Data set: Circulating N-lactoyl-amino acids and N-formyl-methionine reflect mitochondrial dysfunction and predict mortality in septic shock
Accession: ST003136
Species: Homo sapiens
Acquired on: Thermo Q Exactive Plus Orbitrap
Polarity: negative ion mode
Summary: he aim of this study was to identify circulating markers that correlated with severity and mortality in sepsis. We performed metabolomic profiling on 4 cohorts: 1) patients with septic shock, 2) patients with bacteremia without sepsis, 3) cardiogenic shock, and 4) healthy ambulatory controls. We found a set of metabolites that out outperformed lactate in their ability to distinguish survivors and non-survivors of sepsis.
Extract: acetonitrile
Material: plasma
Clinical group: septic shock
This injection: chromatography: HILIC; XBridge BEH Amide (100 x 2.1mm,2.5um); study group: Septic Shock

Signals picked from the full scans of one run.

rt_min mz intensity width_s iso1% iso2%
5.41 244.113 1.1e5 14 - -
5.41 259.022 9.5e4 7 - -
5.41 160.949 9.4e4 6 - -
5.43 187.001 5.3e5 8 - -
5.43 233.007 5.0e5 5 - -
5.43 156.964 3.5e5 14 - -
5.43 168.991 2.2e5 6 - -
5.43 217.012 2.0e5 7 - -
5.43 214.955 2.0e5 16 - -
5.43 426.162 1.8e5 5 - -
5.43 297.103 1.4e5 5 - -
5.43 441.051 1.1e5 6 - -
5.43 127.051 8.8e4 6 - -
5.43 294.960 7.9e4 7 - -
5.45 336.971 7.1e5 8 12 -
5.45 157.018 4.5e5 8 - -
5.45 238.994 4.3e5 8 - -
5.45 201.017 4.1e5 16 - -
5.45 132.946 3.6e5 14 - -
5.45 191.056 3.1e5 6 - -
5.45 190.011 2.9e5 8 - -
5.45 492.855 2.3e5 8 - -
5.45 532.925 2.1e5 7 - -
5.45 240.952 1.7e5 13 - -
5.45 171.006 1.3e5 6 - -
5.45 534.883 1.2e5 10 - -
5.45 170.970 1.1e5 5 - -
5.45 340.927 1.1e5 12 - -
5.45 217.108 1.0e5 7 - -
5.45 199.038 1.0e5 13 - -
5.45 392.937 8.0e4 7 - -
5.45 97.965 7.1e4 8 - -
5.45 448.846 7.0e4 6 - -
5.47 686.811 1.0e6 8 18 52
5.47 452.902 9.3e5 13 12 25
5.47 588.834 8.7e5 13 12 36
5.47 744.853 8.0e5 6 17 56
5.47 550.878 6.7e5 13 14 31
5.47 490.857 6.2e5 16 - -
5.47 784.788 5.9e5 8 25 58
5.47 454.919 5.6e5 8 10 -
5.47 552.896 4.7e5 6 - -
5.47 434.948 4.3e5 7 - -
5.47 604.866 4.0e5 12 - -
5.47 256.947 3.6e5 17 - -
5.47 648.854 3.3e5 12 21 59
5.47 155.923 3.2e5 5 - -
5.47 436.906 3.0e5 7 - -
5.47 158.068 3.0e5 14 - -
5.47 531.883 2.4e5 8 - -
5.47 158.982 2.4e5 14 - -
5.47 160.968 2.2e5 17 - -
5.47 884.765 2.1e5 6 - -
5.47 606.864 1.6e5 12 - -
5.47 293.919 1.5e5 16 - -
5.47 435.905 1.3e5 10 - -
5.47 690.808 1.1e5 9 - -
5.47 314.931 1.1e5 12 - -
5.47 412.907 1.1e5 10 - -
5.47 71.878 1.0e5 5 - -
5.47 139.000 9.3e4 16 - -
5.47 644.800 8.9e4 13 - -
5.47 629.860 8.7e4 6 - -
5.47 490.915 8.0e4 12 - -
5.47 592.831 7.6e4 7 - -
5.47 129.967 7.4e4 6 - -
5.47 92.037 6.7e4 7 - -
5.47 258.945 6.5e4 5 - -
5.49 335.930 1.3e6 10 - -
5.49 238.058 6.5e5 5 - -
5.49 356.940 6.4e5 8 - -
5.49 97.977 5.9e5 13 - -
5.49 433.906 5.1e5 9 - -
5.49 338.929 4.3e5 12 - -
5.49 237.953 3.7e5 12 - -
5.49 842.830 3.2e5 6 21 49
5.49 276.014 2.9e5 5 - -
5.49 337.928 2.8e5 12 - -
5.49 882.765 2.7e5 7 - -
5.49 980.741 1.5e5 5 - -
5.49 391.896 1.1e5 13 - -
5.49 159.056 1.1e5 12 - -
5.49 748.851 1.1e5 6 - -
5.49 113.001 1.0e5 14 - -
5.49 510.884 9.9e4 13 - -
5.49 742.777 8.2e4 6 - -
5.49 353.167 7.2e4 5 - -
5.49 438.904 7.2e4 7 - -
5.49 71.877 6.2e4 5 - -
5.51 354.925 4.4e5 15 - -
5.51 143.970 3.0e5 14 - -
5.51 160.993 2.8e5 15 - -
5.51 187.109 2.6e5 5 - -
5.51 134.944 1.5e5 15 - -
5.51 296.919 7.8e4 12 - -
5.53 580.936 1.1e6 7 - -
5.53 228.028 1.0e6 5 - -
5.53 157.014 5.6e5 15 - -
5.53 289.003 4.6e5 5 - -
5.53 582.934 3.9e5 5 - -
5.53 157.003 3.9e5 13 - -
5.53 678.912 3.7e5 6 - -
5.53 156.970 3.7e5 14 - -
5.53 675.902 3.4e5 6 - -
5.53 88.068 1.8e5 6 - -
5.53 677.902 1.6e5 5 - -
5.53 122.960 1.5e5 12 - -
5.53 424.917 1.3e5 7 - -
5.53 776.889 1.2e5 5 - -
5.53 144.067 1.1e5 26 - -
5.53 356.923 8.6e4 13 - -
5.53 788.785 6.6e4 9 - -
5.53 491.859 6.6e4 12 - -
5.55 223.062 8.9e5 5 - -
5.55 511.985 8.6e5 5 - -
5.55 316.031 8.1e5 5 - -
5.55 577.925 7.9e5 6 21 42
5.55 417.018 7.5e5 5 - -
5.55 342.971 7.3e5 5 - -
5.55 172.012 7.1e5 6 - -
5.55 339.961 6.5e5 5 - -
5.55 173.053 6.2e5 6 - -
5.55 410.998 5.8e5 5 - -
5.55 319.041 5.4e5 5 - -
5.55 169.002 5.3e5 6 - -
5.55 514.995 5.3e5 5 - -
5.55 440.948 5.1e5 5 - -
5.55 170.043 4.5e5 7 - -
5.55 508.974 4.3e5 5 - -
5.55 437.938 4.2e5 6 - -
5.55 609.962 4.0e5 5 - -
5.55 191.007 3.9e5 6 - -
5.55 187.997 3.8e5 6 - -
5.55 93.055 3.5e5 5 - -
5.55 156.978 3.2e5 16 - -
5.55 157.011 3.2e5 9 - -
5.55 147.017 3.1e5 6 - -
5.55 175.012 2.9e5 7 - -
5.55 92.048 2.8e5 6 - -
5.55 89.038 2.8e5 6 - -
5.55 172.002 2.4e5 6 - -
5.55 244.994 2.4e5 6 - -
5.55 538.925 2.4e5 6 - -
5.55 144.007 2.3e5 6 - -
5.55 170.033 2.3e5 7 - -
5.55 260.065 2.2e5 5 - -
5.55 612.972 2.2e5 5 - -
5.55 219.051 2.1e5 5 - -
5.55 323.930 2.1e5 6 - -
5.55 484.938 2.0e5 6 - -
5.55 535.915 1.9e5 6 - -
5.55 718.848 1.8e5 5 - -
5.55 773.879 1.5e5 5 - -
5.55 715.838 1.4e5 5 - -
5.55 375.009 1.3e5 5 - -
5.55 421.907 1.3e5 5 - -
5.55 341.959 1.2e5 5 - -
5.55 115.984 1.1e5 15 - -
5.56 257.066 1.3e6 5 - -
5.56 263.094 3.8e5 6 - -
5.56 155.924 2.5e5 12 - -
5.56 326.940 1.8e5 6 - -
5.56 219.038 1.8e5 8 - -
5.56 187.014 1.7e5 5 - -
5.56 157.123 1.5e5 26 - -
5.56 265.044 1.3e5 6 - -
5.56 617.860 1.3e5 6 - -
5.56 119.045 1.2e5 10 - -
5.56 336.933 9.2e4 10 - -
5.56 262.033 9.2e4 7 - -
5.56 156.012 8.7e4 12 - -
5.58 133.081 1.3e6 5 - -
5.58 326.016 6.9e5 5 - -
5.58 168.078 6.8e5 10 - -
5.58 423.994 6.8e5 5 - -
5.58 521.970 3.8e5 5 - -
5.58 168.018 3.6e5 5 - -
5.58 266.055 3.6e5 6 - -
5.58 265.995 3.4e5 5 - -
5.58 116.978 2.9e5 19 - -
5.58 293.028 2.4e5 5 - -
5.58 277.134 2.0e5 9 - -
5.58 363.972 2.0e5 5 - -
5.58 258.945 9.6e4 6 - -
5.60 212.957 1.1e6 17 6 -
5.60 392.880 1.1e6 17 9 34
5.60 157.057 7.4e5 6 - -
5.60 112.052 6.7e5 84 - -
5.60 115.051 6.0e5 7 - -
5.60 205.083 3.2e5 7 - -
5.60 157.006 2.5e5 15 - -
5.60 95.014 2.0e5 5 - -
5.60 310.126 1.9e5 5 - -
5.60 139.994 1.5e5 19 - -
5.60 197.104 1.0e5 7 - -
5.60 448.847 9.9e4 6 - -
5.60 217.012 7.5e4 5 - -
5.62 201.124 1.2e6 6 - -
5.62 311.098 1.1e6 5 - -
5.62 101.061 9.1e5 15 7 -
